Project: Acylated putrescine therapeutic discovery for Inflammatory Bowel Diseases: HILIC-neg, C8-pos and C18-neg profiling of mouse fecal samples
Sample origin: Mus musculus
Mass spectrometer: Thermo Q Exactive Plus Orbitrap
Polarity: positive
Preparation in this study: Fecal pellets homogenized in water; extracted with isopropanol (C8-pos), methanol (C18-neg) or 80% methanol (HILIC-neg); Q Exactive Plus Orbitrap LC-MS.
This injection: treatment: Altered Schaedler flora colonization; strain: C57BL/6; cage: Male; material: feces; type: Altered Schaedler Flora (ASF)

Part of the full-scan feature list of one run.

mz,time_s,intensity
919.682,443,4.2e5
819.256,443,2.4e5
527.645,443,3.4e5
897.669,443,9.0e5
366.140,443,5.5e5
354.373,443,3.5e5
618.951,443,2.8e5
608.466,444,1.3e6
697.181,444,9.3e5
650.359,444,6.0e5
431.352,444,6.0e5
608.195,444,4.4e5
790.240,444,4.5e5
597.439,444,4.1e5
804.581,444,3.1e5
805.250,444,2.6e5
597.189,444,5.1e5
685.466,445,1.3e6
645.473,445,7.5e5
566.419,445,3.9e5
607.944,445,3.4e5
1015.244,445,2.8e5
804.915,445,3.7e5
527.395,445,3.1e5
596.938,445,3.6e5
775.564,445,6.6e5
516.388,445,2.9e5
369.352,446,1.0e6
682.506,446,9.8e5
586.182,446,5.2e5
666.732,446,2.7e5
776.233,446,2.6e5
706.598,446,2.4e5
721.189,446,2.3e5
668.833,446,4.4e5
789.905,446,3.9e5
790.574,446,3.7e5
586.433,446,3.6e5
608.445,446,2.6e5
655.725,446,2.5e5
